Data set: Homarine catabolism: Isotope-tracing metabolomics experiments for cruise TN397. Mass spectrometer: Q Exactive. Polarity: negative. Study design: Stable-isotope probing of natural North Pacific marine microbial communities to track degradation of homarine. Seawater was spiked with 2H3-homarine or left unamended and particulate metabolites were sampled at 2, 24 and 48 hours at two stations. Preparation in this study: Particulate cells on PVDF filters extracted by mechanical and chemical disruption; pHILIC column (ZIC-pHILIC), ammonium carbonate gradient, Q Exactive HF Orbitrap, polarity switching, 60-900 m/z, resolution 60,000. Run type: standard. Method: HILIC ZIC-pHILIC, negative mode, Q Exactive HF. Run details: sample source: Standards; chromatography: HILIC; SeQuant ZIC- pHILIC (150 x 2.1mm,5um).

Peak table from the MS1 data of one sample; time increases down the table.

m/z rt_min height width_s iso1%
266.117 6.30 5.2e4 6 -
195.067 6.30 5.0e4 6 -
131.061 6.30 4.3e4 8 -
214.110 6.30 3.9e4 6 -
61.017 6.32 4.2e5 5 -
143.036 6.32 1.2e5 11 -
116.034 6.32 6.6e4 24 -
117.020 6.33 1.6e5 5 -
203.094 6.33 1.3e5 14 -
215.094 6.33 6.2e4 41 -
187.098 6.33 5.4e4 6 -
123.582 6.33 4.5e4 7 -
255.100 6.35 9.8e4 10 -
215.074 6.35 7.9e4 17 -
119.043 6.35 7.5e4 13 -
158.055 6.35 7.3e4 20 -
152.082 6.35 6.3e4 6 -
106.020 6.35 4.1e4 12 -
129.091 6.36 6.4e4 46 -
115.014 6.38 6.0e4 32 -
61.027 6.39 8.9e4 26 -
88.003 6.39 7.5e4 57 -
141.030 6.39 4.1e4 8 -
176.046 6.41 5.0e4 27 -
97.051 6.41 4.6e4 9 -
79.956 6.41 4.1e4 12 -
239.140 6.44 5.1e4 6 -
151.070 6.44 4.9e4 6 -
149.035 6.44 4.0e4 9 -
177.041 6.45 4.9e4 7 -
61.017 6.47 2.9e5 6 -
157.012 6.47 4.7e4 6 -
97.003 6.48 5.9e4 14 -
112.985 6.48 3.9e4 18 -
307.062 6.50 5.9e4 21 -
454.151 6.51 6.8e4 17 -
61.043 6.51 3.9e4 5 -
238.128 6.53 4.9e4 45 -
487.132 6.56 7.6e4 18 -
281.036 6.56 6.5e4 23 -
265.045 6.56 6.1e4 20 -
279.039 6.57 1.4e5 24 -
84.008 6.60 2.3e5 503 -
137.035 6.62 5.1e5 4 -
183.067 6.62 5.0e5 4 -
69.008 6.62 5.0e5 5 -
228.089 6.62 5.0e5 4 -
188.057 6.62 4.9e5 5 -
158.072 6.62 4.9e5 4 -
122.071 6.62 4.8e5 5 -
176.082 6.62 4.8e5 4 -
126.066 6.62 4.8e5 4 -
193.073 6.62 4.7e5 6 -
188.094 6.62 4.7e5 4 -
165.078 6.62 4.6e5 4 -
119.060 6.62 4.6e5 4 -
178.073 6.62 4.6e5 6 -
140.046 6.62 4.6e5 4 -
199.074 6.62 4.5e5 4 -
143.035 6.62 4.5e5 5 -
123.067 6.62 4.5e5 4 -
211.074 6.62 4.4e5 5 -
80.024 6.62 4.4e5 5 -
155.036 6.62 4.4e5 5 -
164.046 6.62 4.3e5 4 -
230.105 6.62 4.3e5 5 -
127.050 6.62 4.2e5 4 -
98.035 6.62 4.2e5 4 -
156.056 6.62 4.2e5 4 -
113.035 6.62 4.1e5 4 -
255.100 6.62 4.1e5 6 -
112.051 6.62 4.1e5 5 -
95.060 6.62 4.1e5 4 -
153.019 6.62 4.0e5 6 -
205.073 6.62 4.0e5 6 -
169.051 6.62 3.7e5 4 -
146.046 6.62 3.7e5 5 -
237.089 6.62 3.7e5 6 -
187.073 6.62 3.6e5 6 -
137.071 6.62 3.6e5 6 -
126.904 6.62 3.6e5 4 -
110.024 6.62 3.5e5 4 -
139.062 6.62 3.5e5 6 -
117.045 6.62 3.5e5 4 -
196.063 6.62 3.4e5 5 -
96.008 6.62 3.4e5 4 -
154.061 6.62 3.4e5 5 -
142.040 6.62 3.4e5 4 -
182.047 6.62 3.3e5 6 -
200.058 6.62 3.3e5 4 -
176.057 6.62 3.2e5 5 -
159.031 6.62 3.2e5 5 -
150.030 6.62 3.2e5 5 -
179.093 6.62 3.2e5 8 -
191.057 6.62 3.2e5 4 -
217.084 6.62 3.1e5 8 -
176.094 6.62 3.1e5 7 -
151.051 6.62 3.1e5 6 -
119.035 6.62 3.0e5 5 -
215.094 6.62 3.0e5 6 -
153.066 6.62 2.9e5 8 -
93.019 6.62 2.8e5 3 -
158.035 6.62 2.8e5 5 -
138.030 6.62 2.8e5 4 -
99.055 6.62 2.6e5 6 -
115.029 6.62 2.5e5 6 -
170.047 6.62 2.4e5 6 -
167.057 6.62 2.3e5 44 -
115.050 6.62 2.3e5 4 -
125.071 6.62 2.3e5 4 -
85.040 6.62 2.3e5 5 -
207.089 6.62 2.3e5 6 -
93.045 6.62 2.2e5 4 -
101.035 6.62 2.0e5 4 -
79.029 6.62 1.8e5 8 -
114.055 6.62 1.8e5 5 -
103.029 6.62 1.6e5 6 -
126.030 6.62 1.5e5 6 -
197.083 6.62 1.5e5 5 -
170.072 6.62 1.4e5 8 -
61.036 6.62 1.0e5 35 -
100.003 6.62 8.8e4 6 -
61.027 6.62 8.1e4 13 -
306.058 6.65 4.5e5 23 -
293.177 6.71 4.7e4 51 -
61.027 6.73 1.0e5 11 -
97.003 6.73 6.9e4 8 -
115.014 6.74 4.3e4 12 -
125.035 6.76 5.0e5 4 -
158.047 6.76 5.0e5 4 -
133.040 6.76 5.0e5 5 -
69.008 6.76 4.9e5 5 -
119.024 6.76 4.8e5 5 -
187.062 6.76 4.8e5 4 -
184.062 6.76 4.8e5 4 -
173.046 6.76 4.8e5 4 -
162.078 6.76 4.6e5 5 -
104.024 6.76 4.5e5 4 -
216.089 6.76 4.4e5 5 -
190.073 6.76 4.4e5 4 -
191.093 6.76 4.3e5 4 -
112.040 6.76 4.2e5 4 -
113.035 6.76 4.2e5 4 -
213.089 6.76 4.1e5 4 -
139.051 6.76 4.1e5 4 -
61.115 6.76 3.9e5 5 -
94.004 6.76 3.8e5 4 -
94.029 6.76 3.8e5 5 -
174.078 6.76 3.7e5 4 -
164.082 6.76 3.6e5 5 -
95.060 6.76 3.6e5 4 -
146.035 6.76 3.5e5 5 -
140.046 6.76 3.5e5 4 -
151.062 6.76 3.5e5 5 -
112.051 6.76 3.5e5 4 -
218.105 6.76 3.5e5 5 -
203.094 6.76 3.4e5 4 -
185.083 6.76 3.4e5 5 -
160.051 6.76 3.3e5 5 -
201.078 6.76 3.3e5 4 -
176.082 6.76 3.3e5 4 -
119.048 6.76 3.2e5 5 -
228.089 6.76 3.2e5 5 -
164.046 6.76 3.2e5 4 -
117.020 6.76 3.2e5 5 -
158.072 6.76 3.1e5 5 -
154.061 6.76 3.0e5 4 -
137.046 6.76 2.9e5 5 -
98.035 6.76 2.9e5 5 -
152.046 6.76 2.9e5 4 -
204.089 6.76 2.8e5 5 -
110.071 6.76 2.8e5 5 -
139.062 6.76 2.8e5 5 -
123.019 6.76 2.7e5 4 -
199.073 6.76 2.7e5 5 -
149.083 6.76 2.7e5 3 -
239.105 6.76 2.6e5 5 -
174.067 6.76 2.6e5 5 -
241.085 6.76 2.6e5 7 -
230.105 6.76 2.6e5 5 -
96.008 6.76 2.5e5 4 -
127.050 6.76 2.5e5 4 -
178.073 6.76 2.5e5 3 -
210.078 6.76 2.5e5 5 -
188.057 6.76 2.4e5 4 -
200.057 6.76 2.4e5 7 -
169.051 6.76 2.4e5 5 -
143.036 6.76 2.3e5 5 -
80.024 6.76 2.3e5 5 -
201.089 6.76 2.3e5 4 -
193.073 6.76 2.3e5 5 -
130.050 6.76 2.2e5 4 -
243.100 6.76 2.2e5 4 -
138.030 6.76 2.1e5 4 -
152.082 6.76 2.0e5 10 -
117.045 6.76 2.0e5 5 -
153.066 6.76 2.0e5 6 -
155.036 6.76 2.0e5 5 -
115.050 6.76 2.0e5 4 -
99.055 6.76 2.0e5 4 -
